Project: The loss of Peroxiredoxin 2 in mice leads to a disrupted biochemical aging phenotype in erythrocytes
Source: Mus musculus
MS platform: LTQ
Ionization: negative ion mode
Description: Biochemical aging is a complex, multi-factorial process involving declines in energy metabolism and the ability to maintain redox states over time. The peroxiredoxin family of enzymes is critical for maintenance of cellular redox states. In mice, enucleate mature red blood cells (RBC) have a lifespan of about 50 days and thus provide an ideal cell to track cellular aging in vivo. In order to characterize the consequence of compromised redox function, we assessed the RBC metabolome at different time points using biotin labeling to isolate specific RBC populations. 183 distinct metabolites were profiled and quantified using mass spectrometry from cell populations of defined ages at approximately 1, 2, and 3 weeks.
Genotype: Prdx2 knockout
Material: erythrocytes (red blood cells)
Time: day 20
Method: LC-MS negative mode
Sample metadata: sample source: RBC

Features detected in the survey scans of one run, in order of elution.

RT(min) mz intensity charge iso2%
5.28 195.2 1.0e4 - -
5.28 433.3 9.2e3 - -
5.28 178.2 8.6e3 - -
5.28 534.3 8.3e3 - -
5.28 468.2 7.9e3 - -
5.28 369.3 7.2e3 - -
5.28 561.6 6.9e3 - -
5.28 531.2 6.8e3 - -
5.28 126.2 6.7e3 - -
5.28 674.4 6.6e3 - -
5.28 649.6 6.5e3 - -
5.28 736.5 5.6e3 - -
5.28 613.0 5.4e3 - -
5.28 491.1 5.4e3 - -
5.28 500.2 4.7e3 - -
5.28 765.4 4.6e3 - -
5.28 824.0 4.5e3 - -
5.28 204.3 4.5e3 - -
5.28 789.4 2.0e3 - -
5.29 392.5 1.5e4 - -
5.29 528.3 1.5e4 - -
5.29 494.0 1.5e4 - -
5.29 202.3 1.5e4 - -
5.29 429.5 1.4e4 - -
5.29 221.0 1.4e4 - -
5.29 272.4 1.4e4 - -
5.29 549.7 1.3e4 - -
5.29 532.9 1.3e4 - -
5.29 176.0 1.3e4 - -
5.29 859.8 1.3e4 - -
5.29 822.3 1.2e4 - -
5.29 188.4 1.2e4 - -
5.29 503.3 1.1e4 - -
5.29 231.1 1.1e4 - -
5.29 210.2 1.1e4 - -
5.29 139.1 1.1e4 - -
5.29 223.1 1.1e4 - -
5.29 468.8 1.1e4 - -
5.29 693.7 1.0e4 - -
5.29 130.2 9.3e3 - -
5.29 718.3 8.6e3 - -
5.29 356.2 8.6e3 - -
5.29 502.2 8.4e3 - -
5.29 495.1 8.3e3 - -
5.29 220.2 8.2e3 - -
5.29 680.6 8.0e3 - -
5.29 389.5 8.0e3 - -
5.29 485.3 7.6e3 - -
5.29 821.3 6.7e3 - -
5.29 750.7 6.1e3 - -
5.29 614.4 5.4e3 - -
5.29 887.0 4.4e3 - -
5.29 774.6 3.6e3 - -
5.30 411.4 1.4e4 - -
5.30 104.2 1.4e4 - -
5.30 401.2 1.3e4 - -
5.30 471.3 1.3e4 - -
5.30 512.7 1.2e4 - -
5.30 232.2 1.2e4 - -
5.30 377.2 1.1e4 - -
5.30 498.5 1.0e4 - -
5.30 174.2 9.8e3 - -
5.30 376.3 8.5e3 - -
5.30 516.1 6.6e3 - -
5.30 901.4 6.0e3 - -
5.30 564.3 4.8e3 - -
5.30 663.8 3.6e3 - -
5.30 919.4 2.5e3 - -
5.30 448.6 1.3e4 - -
5.30 209.3 1.2e4 - -
5.30 120.1 9.8e3 - -
5.30 810.4 9.0e3 - -
5.30 608.0 7.1e3 - -
5.30 128.2 5.2e3 - -
5.30 224.2 5.1e3 - -
5.30 568.6 3.3e3 - -
5.30 886.1 3.0e3 - -
5.30 522.6 2.7e3 - -
5.31 109.1 1.5e4 - -
5.31 457.1 1.5e4 - -
5.31 309.3 1.5e4 - -
5.31 144.2 9.7e3 - -
5.31 390.3 8.9e3 - -
5.31 263.2 8.1e3 - -
5.31 391.3 6.9e3 - -
5.31 527.0 6.9e3 - -
5.31 542.0 6.1e3 - -
5.31 394.4 6.0e3 - -
5.31 904.3 4.4e3 - -
5.31 488.6 4.3e3 - -
5.32 368.0 9.7e3 - -
5.32 464.6 8.6e3 - -
5.32 819.2 7.9e3 - -
5.32 679.6 5.9e3 - -
5.32 659.7 5.7e3 - -
5.32 408.3 5.3e3 - -
5.32 751.6 3.3e3 - -
5.32 565.4 3.2e3 - -
5.32 773.4 1.7e3 - -
5.32 489.3 1.5e4 - -
5.32 389.0 1.4e4 - -
5.32 233.2 1.3e4 - -
5.32 242.4 1.2e4 - -
5.32 608.7 9.3e3 1 -
5.32 424.5 8.3e3 - -
5.32 504.6 7.4e3 - -
5.32 342.3 7.4e3 - -
5.32 644.6 3.6e3 - -
5.32 548.8 3.2e3 - -
5.32 713.1 3.1e3 - -
5.32 723.2 3.1e3 - -
5.33 363.5 1.2e4 - -
5.33 266.3 1.1e4 - -
5.33 472.2 5.5e3 - -
5.33 550.5 5.0e3 - -
5.33 700.7 3.4e3 - -
5.34 468.1 1.4e4 - -
5.34 820.5 1.1e4 - -
5.34 125.2 9.0e3 - -
5.34 449.5 8.7e3 - -
5.34 810.3 7.7e3 1 -
5.34 479.7 7.3e3 - -
5.34 487.7 5.9e3 - -
5.34 650.5 5.7e3 - -
5.34 628.6 5.6e3 - -
5.34 563.8 5.2e3 - -
5.34 709.7 4.6e3 - -
5.34 512.3 1.6e4 - -
5.34 380.3 1.2e4 - -
5.34 419.2 1.2e4 - -
5.34 547.5 9.9e3 - -
5.34 160.1 8.2e3 - -
5.34 551.9 7.4e3 - -
5.34 666.6 7.4e3 - -
5.34 114.3 7.2e3 - -
5.34 776.4 7.1e3 - -
5.34 900.9 6.6e3 - -
5.34 234.3 6.1e3 - -
5.34 660.3 6.0e3 - -
5.34 636.9 5.8e3 - -
5.34 890.8 4.5e3 - -
5.34 524.3 3.8e3 - -
5.34 931.0 3.5e3 - -
5.35 467.2 1.4e4 - -
5.35 350.4 1.4e4 - -
5.35 469.2 1.2e4 - -
5.35 466.5 9.6e3 - -
5.35 419.6 9.5e3 - -
5.35 663.4 6.0e3 - -
5.35 889.3 5.8e3 - -
5.35 770.7 5.6e3 - -
5.35 557.9 5.5e3 - -
5.35 599.4 5.5e3 - -
5.35 624.8 5.3e3 - -
5.35 514.6 4.6e3 - -
5.35 310.6 1.4e4 - -
5.35 314.1 1.4e4 - -
5.35 426.5 9.8e3 - -
5.35 388.8 9.6e3 - -
5.35 622.6 9.3e3 - -
5.35 427.3 9.2e3 - -
5.35 719.6 7.1e3 - -
5.35 451.3 7.1e3 - -
5.35 142.1 4.6e3 - -
5.35 564.7 3.7e3 - -
5.35 575.6 3.6e3 - -
5.36 219.1 1.2e4 - -
5.36 117.1 1.1e4 - -
5.36 393.3 1.0e4 - -
5.36 674.0 7.4e3 - -
5.36 668.8 6.7e3 - -
5.36 577.5 2.9e3 - -
5.37 323.3 1.5e4 - -
5.37 217.1 1.2e4 - -
5.37 368.4 9.4e3 - -
5.37 416.4 7.4e3 - -
5.37 246.2 6.8e3 - -
5.37 902.5 4.1e3 - -
5.37 486.5 3.8e3 - -
5.37 375.2 1.3e4 - -
5.37 412.9 1.3e4 - -
5.37 476.1 7.4e3 - -
5.37 484.2 7.1e3 - -
5.37 554.5 6.7e3 - -
5.37 537.0 6.3e3 - -
5.37 810.3 5.9e3 - -
5.37 594.6 5.6e3 - -
5.37 587.4 4.7e3 - -
5.37 450.5 4.6e3 - -
5.37 523.4 4.5e3 - -
5.37 742.6 3.5e3 - -
5.37 838.5 3.2e3 - -
5.37 224.2 2.9e3 - -
5.37 887.6 2.5e3 - -
5.38 265.3 1.1e4 - -
5.38 623.9 7.6e3 - -
5.38 641.0 5.9e3 - -
5.38 356.3 5.4e3 - -
5.38 630.2 4.3e3 - -
5.39 457.4 1.3e4 - -
